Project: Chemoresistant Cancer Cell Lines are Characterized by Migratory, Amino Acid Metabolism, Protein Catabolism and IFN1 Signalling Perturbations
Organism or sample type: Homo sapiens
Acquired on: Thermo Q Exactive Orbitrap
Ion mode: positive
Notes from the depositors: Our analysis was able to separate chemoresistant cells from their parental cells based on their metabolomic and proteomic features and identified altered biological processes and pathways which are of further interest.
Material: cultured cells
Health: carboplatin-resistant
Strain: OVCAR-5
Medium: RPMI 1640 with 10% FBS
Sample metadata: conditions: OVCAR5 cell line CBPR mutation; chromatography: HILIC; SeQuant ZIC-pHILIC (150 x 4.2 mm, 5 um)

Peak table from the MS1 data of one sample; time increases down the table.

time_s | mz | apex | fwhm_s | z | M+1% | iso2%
742 | 410.108 | 1.3e6 | 9 | - | - | -
742 | 498.283 | 1.0e6 | 9 | - | - | -
743 | 117.089 | 1.2e6 | 14 | - | - | -
743 | 421.155 | 8.0e5 | 10 | - | - | -
744 | 237.148 | 2.7e6 | 11 | - | - | -
744 | 229.155 | 2.0e6 | 16 | - | - | -
744 | 408.111 | 1.8e6 | 9 | - | - | -
744 | 545.156 | 1.1e6 | 6 | - | - | -
744 | 522.176 | 9.2e5 | 6 | - | - | -
745 | 368.179 | 2.2e6 | 8 | - | - | -
745 | 568.407 | 1.6e6 | 11 | - | - | -
745 | 483.241 | 1.4e6 | 5 | - | - | -
745 | 121.087 | 1.1e6 | 11 | - | - | -
745 | 412.106 | 8.4e5 | 5 | - | - | -
746 | 523.174 | 1.7e6 | 5 | - | - | -
746 | 340.281 | 1.2e6 | 8 | - | - | -
746 | 950.818 | 1.0e6 | 8 | - | - | -
747 | 121.081 | 2.3e6 | 15 | - | - | -
747 | 205.003 | 1.7e6 | 15 | - | - | -
747 | 476.329 | 1.1e6 | 9 | - | - | -
747 | 220.023 | 1.0e6 | 11 | - | - | -
747 | 246.030 | 9.1e5 | 13 | - | - | -
748 | 116.094 | 2.3e6 | 9 | - | - | -
748 | 116.045 | 1.3e6 | 12 | - | - | -
749 | 488.296 | 1.2e6 | 11 | - | - | -
750 | 307.952 | 3.0e6 | 18 | - | - | -
750 | 475.326 | 3.0e6 | 18 | - | - | -
751 | 147.065 | 2.1e6 | 10 | - | - | -
751 | 167.104 | 1.4e6 | 6 | - | - | -
751 | 247.129 | 8.7e5 | 9 | - | - | -
752 | 133.061 | 3.1e6 | 11 | - | - | -
752 | 145.002 | 1.9e6 | 9 | - | - | -
752 | 123.955 | 1.0e6 | 22 | - | - | -
752 | 356.279 | 9.0e5 | 10 | - | - | -
753 | 337.087 | 2.0e6 | 11 | - | - | -
753 | 383.217 | 6.6e5 | 27 | - | - | -
754 | 129.055 | 1.9e6 | 12 | - | - | -
754 | 115.050 | 1.3e6 | 10 | - | - | -
754 | 855.938 | 9.3e5 | 7 | - | - | -
754 | 574.094 | 9.0e5 | 11 | - | - | -
754 | 359.069 | 6.1e5 | 6 | - | - | -
755 | 144.961 | 2.5e6 | 13 | - | - | -
755 | 146.959 | 9.9e5 | 15 | - | - | -
755 | 194.085 | 9.5e5 | 25 | - | - | -
755 | 119.090 | 9.5e5 | 18 | - | - | -
756 | 212.136 | 9.4e5 | 14 | - | - | -
756 | 162.089 | 7.0e5 | 5 | - | - | -
757 | 243.133 | 1.6e6 | 16 | - | - | -
757 | 413.288 | 9.2e5 | 34 | - | - | -
757 | 232.191 | 6.2e5 | 5 | - | - | -
758 | 191.029 | 2.1e6 | 14 | - | - | -
758 | 204.087 | 7.5e5 | 8 | - | - | -
759 | 147.121 | 1.9e6 | 15 | - | - | -
759 | 402.118 | 8.8e5 | 11 | - | - | -
759 | 116.040 | 8.2e5 | 6 | - | - | -
759 | 242.066 | 7.0e5 | 9 | - | - | -
759 | 500.713 | 5.8e5 | 6 | - | - | -
759 | 950.708 | 5.7e5 | 5 | - | - | -
760 | 380.135 | 1.2e6 | 7 | - | - | -
760 | 163.054 | 8.0e5 | 18 | - | - | -
760 | 175.118 | 6.6e5 | 19 | - | - | -
760 | 322.867 | 6.4e5 | 35 | - | - | -
760 | 145.002 | 3.0e6 | 5 | - | - | -
760 | 144.958 | 1.8e6 | 6 | - | - | -
760 | 116.053 | 1.6e6 | 5 | - | - | -
760 | 162.085 | 1.0e6 | 5 | - | - | -
760 | 146.965 | 9.6e5 | 19 | - | - | -
760 | 277.089 | 7.2e5 | 8 | - | - | -
762 | 163.110 | 1.0e6 | 10 | - | - | -
762 | 315.158 | 9.2e5 | 25 | - | - | -
763 | 276.196 | 1.3e6 | 56 | - | - | -
763 | 125.954 | 6.6e5 | 62 | - | - | -
764 | 205.118 | 2.0e6 | 13 | - | - | -
764 | 950.927 | 1.4e6 | 4 | - | - | -
764 | 161.092 | 1.3e6 | 16 | - | - | -
764 | 664.116 | 1.3e6 | 37 | - | - | -
764 | 288.253 | 1.2e6 | 37 | - | - | -
764 | 164.982 | 1.1e6 | 56 | - | - | -
764 | 423.183 | 8.6e5 | 7 | - | - | -
764 | 151.862 | 6.1e5 | 9 | - | - | -
764 | 100.112 | 5.8e5 | 20 | - | - | -
765 | 274.092 | 2.4e6 | 17 | - | - | -
765 | 314.085 | 1.3e6 | 18 | - | - | -
765 | 319.169 | 7.1e5 | 6 | - | - | -
765 | 209.165 | 6.3e5 | 30 | - | - | -
765 | 332.562 | 6.1e5 | 28 | - | - | -
765 | 103.950 | 5.5e5 | 49 | - | - | -
766 | 144.970 | 3.2e6 | 53 | - | - | -
766 | 162.098 | 1.9e6 | 9 | - | - | -
766 | 134.081 | 1.5e6 | 37 | - | - | -
766 | 502.711 | 1.4e6 | 23 | - | - | -
766 | 162.060 | 6.4e5 | 8 | - | - | -
767 | 344.091 | 1.5e6 | 13 | - | - | -
767 | 156.077 | 1.1e6 | 56 | - | - | -
767 | 412.783 | 5.5e5 | 9 | - | - | -
768 | 504.709 | 1.1e6 | 20 | - | - | -
768 | 244.129 | 7.2e5 | 15 | - | - | -
768 | 186.124 | 5.8e5 | 12 | - | - | -
768 | 190.108 | 5.5e5 | 4 | - | - | -
769 | 227.677 | 1.3e6 | 27 | - | - | -
769 | 153.076 | 1.3e6 | 11 | - | - | -
769 | 238.915 | 1.3e6 | 60 | - | - | -
769 | 208.118 | 1.0e6 | 25 | - | - | -
769 | 391.284 | 8.4e5 | 27 | - | - | -
769 | 118.065 | 8.1e5 | 15 | - | - | -
769 | 149.023 | 8.0e5 | 31 | - | - | -
769 | 243.109 | 6.7e5 | 12 | - | - | -
769 | 223.107 | 5.4e5 | 12 | - | - | -
770 | 257.151 | 9.2e5 | 75 | - | - | -
770 | 349.766 | 7.8e5 | 10 | - | - | -
770 | 182.103 | 6.3e5 | 13 | - | - | -
770 | 147.044 | 2.7e6 | 15 | - | - | -
770 | 331.254 | 1.2e6 | 5 | - | - | -
770 | 394.172 | 1.1e6 | 15 | - | - | -
771 | 119.049 | 2.9e6 | 16 | - | - | -
771 | 123.964 | 2.2e6 | 68 | - | - | -
771 | 363.155 | 1.7e6 | 11 | - | - | -
771 | 174.085 | 1.3e6 | 13 | - | - | -
771 | 182.098 | 1.2e6 | 9 | - | - | -
771 | 145.099 | 1.0e6 | 14 | - | - | -
771 | 212.068 | 1.0e6 | 34 | - | - | -
771 | 182.111 | 1.0e6 | 11 | - | - | -
771 | 144.938 | 9.7e5 | 18 | - | - | -
771 | 287.028 | 6.5e5 | 9 | - | - | -
772 | 385.130 | 1.2e6 | 9 | - | - | -
772 | 212.056 | 8.4e5 | 6 | - | - | -
772 | 415.151 | 6.2e5 | 9 | - | - | -
772 | 220.037 | 5.6e5 | 7 | - | - | -
773 | 204.063 | 2.7e6 | 12 | - | - | -
773 | 202.082 | 1.9e6 | 16 | - | - | -
773 | 285.030 | 1.7e6 | 13 | - | - | -
773 | 281.820 | 1.5e6 | 67 | - | - | -
773 | 95.061 | 1.2e6 | 11 | - | - | -
773 | 437.133 | 7.7e5 | 11 | - | - | -
774 | 226.045 | 2.8e6 | 15 | - | - | -
774 | 197.090 | 2.0e6 | 16 | - | - | -
774 | 386.146 | 1.7e6 | 16 | - | - | -
774 | 146.968 | 1.4e6 | 68 | - | - | -
774 | 300.204 | 8.5e5 | 9 | - | - | -
774 | 186.124 | 6.2e5 | 35 | - | - | -
774 | 429.101 | 5.4e5 | 11 | - | - | -
775 | 145.027 | 1.1e6 | 44 | - | - | -
775 | 951.152 | 9.9e5 | 5 | - | - | -
775 | 88.076 | 9.5e5 | 30 | - | - | -
776 | 298.095 | 1.4e6 | 15 | - | - | -
776 | 124.087 | 1.0e6 | 43 | - | - | -
777 | 176.111 | 1.8e6 | 17 | - | - | -
777 | 248.027 | 7.4e5 | 20 | - | - | -
777 | 183.078 | 6.4e5 | 17 | - | - | -
777 | 278.106 | 6.2e5 | 11 | - | - | -
778 | 144.994 | 3.2e6 | 71 | - | - | -
778 | 145.004 | 2.3e6 | 14 | - | - | -
778 | 182.055 | 6.8e5 | 10 | - | - | -
779 | 144.962 | 2.8e6 | 14 | - | - | -
779 | 146.993 | 1.4e6 | 55 | - | - | -
779 | 146.961 | 1.4e6 | 8 | - | - | -
779 | 212.062 | 1.2e6 | 5 | - | - | -
779 | 147.004 | 1.1e6 | 11 | - | - | -
779 | 160.181 | 7.0e5 | 18 | - | - | -
779 | 343.234 | 6.4e5 | 11 | - | - | -
780 | 196.884 | 1.6e6 | 70 | - | - | -
780 | 462.351 | 6.9e5 | 14 | - | - | -
780 | 104.959 | 5.6e5 | 33 | - | - | -
780 | 341.764 | 2.0e6 | 64 | - | - | -
780 | 156.102 | 8.8e5 | 10 | - | - | -
780 | 413.288 | 6.0e5 | 8 | - | - | -
780 | 244.079 | 5.9e5 | 6 | - | - | -
781 | 276.728 | 1.5e6 | 24 | 2 | 42 | -
781 | 327.847 | 1.1e6 | 56 | - | - | -
781 | 249.185 | 6.9e5 | 44 | - | - | -
781 | 423.183 | 5.8e5 | 29 | - | - | -
782 | 290.209 | 2.2e6 | 17 | - | - | -
782 | 277.089 | 2.0e6 | 13 | - | - | -
782 | 247.058 | 1.8e6 | 10 | - | - | -
782 | 121.958 | 1.5e6 | 83 | - | - | -
782 | 220.064 | 1.1e6 | 14 | - | - | -
782 | 212.058 | 1.0e6 | 7 | - | - | -
782 | 212.128 | 9.2e5 | 5 | - | - | -
782 | 488.177 | 8.9e5 | 12 | - | - | -
782 | 146.957 | 8.9e5 | 16 | - | - | -
782 | 272.134 | 7.6e5 | 9 | - | - | -
782 | 422.106 | 6.8e5 | 17 | - | - | -
782 | 178.123 | 6.6e5 | 51 | - | - | -
782 | 274.187 | 6.3e5 | 16 | - | - | -
783 | 191.103 | 2.3e6 | 15 | - | - | -
783 | 146.990 | 1.3e6 | 53 | - | - | -
783 | 244.878 | 1.3e6 | 21 | - | - | -
783 | 349.766 | 8.3e5 | 9 | - | - | -
783 | 229.181 | 7.6e5 | 61 | - | - | -
783 | 269.039 | 7.4e5 | 10 | - | - | -
784 | 162.985 | 1.7e6 | 73 | - | - | -
784 | 144.938 | 1.1e6 | 35 | - | - | -
784 | 855.839 | 7.8e5 | 11 | - | - | -
785 | 617.219 | 1.4e6 | 15 | - | - | -
787 | 145.002 | 2.8e6 | 8 | - | - | -
787 | 401.176 | 1.2e6 | 16 | - | - | -
787 | 387.249 | 1.0e6 | 76 | - | - | -
787 | 212.897 | 9.8e5 | 50 | - | - | -
787 | 150.112 | 5.5e5 | 34 | - | - | -
788 | 384.150 | 2.9e6 | 15 | - | - | -
788 | 106.086 | 1.3e6 | 86 | - | - | -
788 | 145.030 | 1.2e6 | 46 | - | - | -
788 | 273.041 | 1.1e6 | 21 | - | - | -
788 | 203.103 | 1.0e6 | 11 | - | - | -
788 | 131.962 | 7.2e5 | 44 | - | - | -
788 | 222.097 | 6.7e5 | 22 | - | - | -
788 | 217.068 | 5.8e5 | 13 | - | - | -
788 | 246.876 | 5.6e5 | 14 | - | - | -
788 | 235.888 | 5.6e5 | 13 | - | - | -
789 | 259.092 | 1.6e6 | 13 | - | - | -
790 | 285.817 | 1.1e6 | 43 | - | - | -
790 | 242.881 | 1.0e6 | 17 | - | - | -
790 | 215.035 | 8.7e5 | 47 | - | - | -
790 | 228.108 | 7.8e5 | 14 | - | - | -
790 | 340.217 | 7.5e5 | 17 | - | - | -
790 | 413.289 | 7.2e5 | 16 | - | - | -
790 | 375.239 | 6.4e5 | 44 | - | - | -
790 | 422.744 | 6.3e5 | 15 | - | - | -
790 | 147.027 | 5.3e5 | 40 | - | - | -
791 | 233.063 | 2.0e6 | 16 | - | - | -
791 | 151.862 | 6.7e5 | 42 | - | - | -
791 | 372.751 | 6.0e5 | 18 | - | - | -
791 | 330.124 | 5.3e5 | 9 | - | - | -
792 | 328.842 | 2.5e6 | 65 | - | - | -
792 | 283.818 | 2.1e6 | 63 | - | - | -
792 | 950.931 | 1.6e6 | 9 | - | - | -
792 | 210.899 | 1.1e6 | 107 | - | - | -
792 | 146.959 | 9.0e5 | 15 | - | - | -
792 | 146.996 | 8.5e5 | 39 | - | - | -
792 | 166.980 | 7.9e5 | 38 | - | - | -
792 | 279.159 | 7.8e5 | 35 | - | - | -
792 | 90.091 | 6.9e5 | 58 | - | - | -
793 | 168.049 | 2.9e6 | 13 | - | - | -
793 | 290.128 | 1.7e6 | 16 | - | - | -
793 | 667.134 | 7.2e5 | 13 | - | - | -
793 | 377.141 | 6.7e5 | 13 | - | - | -
794 | 181.008 | 8.6e5 | 12 | - | - | -
795 | 143.081 | 5.9e5 | 13 | - | - | -
796 | 210.017 | 7.0e5 | 12 | - | - | -
796 | 405.190 | 6.6e5 | 14 | - | - | -
796 | 128.071 | 5.3e5 | 45 | - | - | -
797 | 414.781 | 7.0e5 | 31 | - | - | -
798 | 666.132 | 2.9e6 | 14 | - | - | -
798 | 149.027 | 2.0e6 | 13 | - | - | -
798 | 417.775 | 1.7e6 | 66 | - | - | -
798 | 282.118 | 9.7e5 | 17 | - | - | -
798 | 333.811 | 6.3e5 | 33 | - | - | -
798 | 388.253 | 5.5e5 | 8 | - | - | -
799 | 132.965 | 2.0e6 | 105 | - | - | -
799 | 206.066 | 1.0e6 | 10 | - | - | -
799 | 147.076 | 7.4e5 | 21 | - | - | -
799 | 212.129 | 7.2e5 | 12 | - | - | -
800 | 145.003 | 2.7e6 | 17 | - | - | -
800 | 130.086 | 1.0e6 | 21 | - | - | -
800 | 146.964 | 8.3e5 | 12 | - | - | -
800 | 188.055 | 6.2e5 | 9 | - | - | -
800 | 315.043 | 6.0e5 | 11 | - | - | -
800 | 194.049 | 5.7e5 | 7 | - | - | -
801 | 236.150 | 9.9e5 | 17 | - | - | -
801 | 209.165 | 6.2e5 | 5 | - | - | -
801 | 176.092 | 1.5e6 | 24 | - | - | -
802 | 144.973 | 2.0e6 | 23 | - | - | -
802 | 145.026 | 9.3e5 | 4 | - | - | -
802 | 332.147 | 8.8e5 | 11 | - | - | -
802 | 351.158 | 7.9e5 | 14 | - | - | -
802 | 120.982 | 6.0e5 | 12 | - | - | -
802 | 352.253 | 5.4e5 | 7 | - | - | -
803 | 322.867 | 5.7e5 | 21 | - | - | -
804 | 144.963 | 2.3e6 | 3 | - | - | -
804 | 144.998 | 1.9e6 | 56 | - | - | -
804 | 146.961 | 1.1e6 | 7 | - | - | -
804 | 212.062 | 9.9e5 | 7 | - | - | -
804 | 146.996 | 8.9e5 | 5 | - | - | -
804 | 256.092 | 7.2e5 | 8 | - | - | -
805 | 229.118 | 7.1e5 | 26 | - | - | -
805 | 203.089 | 5.8e5 | 12 | - | - | -
807 | 127.039 | 3.0e6 | 16 | - | - | -
807 | 341.101 | 1.3e6 | 15 | - | - | -
807 | 225.035 | 1.0e6 | 20 | - | - | -
807 | 171.149 | 7.1e5 | 26 | - | - | -
807 | 203.078 | 6.7e5 | 12 | - | - | -
807 | 227.187 | 6.5e5 | 16 | - | - | -
807 | 385.151 | 5.4e5 | 10 | - | - | -
808 | 205.057 | 2.8e6 | 18 | - | - | -
808 | 163.060 | 2.0e6 | 16 | - | - | -
808 | 85.028 | 1.5e6 | 18 | - | - | -
808 | 219.027 | 1.5e6 | 22 | - | - | -
808 | 386.146 | 1.4e6 | 16 | - | - | -
808 | 400.244 | 8.9e5 | 68 | - | - | -
808 | 149.023 | 8.7e5 | 24 | - | - | -
808 | 272.134 | 8.7e5 | 13 | - | - | -
808 | 500.713 | 7.5e5 | 12 | - | - | -
808 | 195.106 | 7.0e5 | 24 | - | - | -
808 | 219.097 | 6.7e5 | 6 | - | - | -
808 | 255.107 | 5.5e5 | 7 | - | - | -
809 | 212.112 | 1.4e6 | 13 | - | - | -
809 | 413.289 | 6.7e5 | 9 | - | - | -
810 | 146.957 | 9.8e5 | 9 | - | - | -
810 | 203.015 | 9.7e5 | 7 | - | - | -
810 | 105.074 | 6.7e5 | 15 | - | - | -
810 | 375.199 | 6.3e5 | 17 | - | - | -
810 | 117.066 | 5.7e5 | 18 | - | - | -
811 | 204.087 | 2.0e6 | 18 | - | - | -
811 | 416.138 | 7.7e5 | 16 | - | - | -
812 | 145.002 | 2.7e6 | 8 | - | - | -
812 | 294.118 | 6.1e5 | 17 | - | - | -
812 | 233.891 | 5.5e5 | 14 | - | - | -
813 | 212.078 | 1.7e6 | 22 | - | - | -
813 | 381.100 | 1.4e6 | 13 | - | - | -
813 | 146.165 | 1.2e6 | 108 | - | - | -
813 | 292.103 | 8.4e5 | 16 | - | - | -
813 | 180.095 | 6.0e5 | 5 | - | - | -
814 | 761.193 | 1.6e6 | 15 | - | - | -
814 | 181.090 | 1.3e6 | 20 | - | - | -
814 | 348.070 | 1.2e6 | 18 | - | - | -
814 | 274.092 | 8.2e5 | 16 | - | - | -
814 | 249.185 | 6.9e5 | 16 | - | - | -
814 | 212.013 | 5.7e5 | 42 | - | - | -
815 | 415.144 | 2.2e6 | 20 | - | - | -
815 | 212.116 | 1.8e6 | 28 | - | - | -
815 | 332.095 | 1.4e6 | 10 | - | - | -
815 | 146.992 | 9.1e5 | 7 | - | - | -
815 | 888.140 | 8.2e5 | 11 | - | - | -
815 | 146.964 | 5.8e5 | 10 | - | - | -
815 | 97.029 | 5.7e5 | 19 | - | - | -
816 | 136.062 | 8.5e5 | 13 | - | - | -
817 | 708.079 | 1.1e6 | 12 | - | - | -
818 | 220.064 | 2.0e6 | 11 | - | - | -
818 | 145.006 | 7.6e5 | 7 | - | - | -
819 | 542.069 | 2.2e6 | 17 | - | - | -
819 | 205.118 | 1.6e6 | 13 | - | - | -
819 | 262.050 | 7.0e5 | 13 | - | - | -
820 | 186.077 | 9.6e5 | 15 | - | - | -
821 | 353.075 | 1.3e6 | 9 | - | - | -
821 | 386.118 | 1.3e6 | 10 | - | - | -
821 | 290.209 | 1.0e6 | 18 | - | - | -
821 | 333.565 | 2.0e6 | 16 | - | - | -
821 | 168.077 | 1.8e6 | 15 | - | - | -
821 | 98.984 | 1.5e6 | 7 | - | - | -
821 | 86.096 | 1.1e6 | 6 | - | - | -
821 | 428.036 | 1.0e6 | 12 | - | - | -
821 | 186.124 | 6.4e5 | 7 | - | - | -
822 | 446.160 | 1.5e6 | 12 | - | - | -
823 | 258.057 | 3.4e6 | 5 | - | - | -
823 | 405.208 | 1.3e6 | 10 | - | - | -
825 | 261.118 | 1.7e6 | 14 | - | - | -
825 | 460.156 | 1.4e6 | 11 | - | - | -
825 | 235.925 | 9.7e5 | 10 | - | - | -
826 | 86.096 | 1.8e6 | 6 | - | - | -
826 | 227.677 | 1.1e6 | 20 | - | - | -
826 | 205.078 | 9.7e5 | 9 | - | - | -
826 | 146.081 | 8.0e5 | 26 | - | - | -
826 | 103.959 | 7.3e5 | 13 | - | - | -
827 | 362.084 | 3.3e6 | 16 | - | - | -
827 | 221.018 | 2.7e6 | 16 | - | - | -
827 | 462.171 | 2.3e6 | 10 | - | - | -
827 | 361.058 | 1.9e6 | 11 | - | - | -
827 | 90.055 | 1.5e6 | 17 | - | - | -
827 | 449.991 | 1.2e6 | 14 | - | - | -
828 | 98.984 | 1.7e6 | 5 | - | - | -
828 | 129.066 | 5.5e5 | 14 | - | - | -
829 | 491.180 | 2.7e6 | 12 | - | - | -
829 | 361.087 | 9.4e5 | 16 | - | - | -
829 | 280.151 | 9.2e5 | 9 | - | - | -
830 | 282.097 | 3.5e6 | 15 | - | - | -
830 | 262.103 | 3.1e6 | 9 | - | - | -
830 | 258.213 | 2.2e6 | 15 | - | - | -
830 | 257.997 | 2.1e6 | 8 | - | - | -
830 | 280.124 | 1.4e6 | 5 | - | - | -
830 | 164.982 | 6.1e5 | 26 | - | - | -
831 | 448.175 | 3.4e6 | 11 | - | - | -
831 | 200.113 | 2.8e6 | 14 | - | - | -
831 | 416.156 | 2.5e6 | 15 | - | - | -
831 | 129.055 | 1.7e6 | 9 | - | - | -
831 | 310.132 | 1.2e6 | 8 | - | - | -
831 | 336.088 | 1.2e6 | 13 | - | - | -
831 | 283.110 | 1.1e6 | 12 | - | - | -
831 | 451.989 | 9.6e5 | 9 | - | - | -
831 | 280.041 | 9.3e5 | 9 | - | - | -
831 | 324.826 | 8.4e5 | 16 | - | - | -
831 | 98.984 | 1.4e6 | 5 | - | - | -
831 | 147.022 | 1.3e6 | 18 | - | - | -
831 | 469.199 | 8.7e5 | 12 | - | - | -
832 | 165.076 | 2.2e6 | 14 | - | - | -
832 | 227.050 | 1.7e6 | 15 | - | - | -
832 | 147.065 | 1.6e6 | 14 | - | - | -
832 | 599.402 | 1.2e6 | 30 | - | - | -
835 | 144.962 | 2.7e6 | 18 | - | - | -
835 | 391.284 | 7.1e5 | 20 | - | - | -
835 | 146.081 | 6.2e5 | 5 | - | - | -
836 | 184.082 | 6.3e5 | 5 | - | - | -
837 | 333.811 | 6.0e5 | 13 | - | - | -
838 | 134.081 | 1.2e6 | 14 | - | - | -
838 | 175.119 | 6.0e5 | 18 | - | - | -
839 | 229.182 | 6.2e5 | 17 | - | - | -
839 | 288.176 | 5.8e5 | 10 | - | - | -
840 | 145.001 | 1.3e6 | 4 | - | - | -
840 | 273.065 | 5.5e5 | 7 | - | - | -
842 | 144.998 | 1.5e6 | 26 | - | - | -
842 | 124.087 | 9.2e5 | 18 | - | - | -
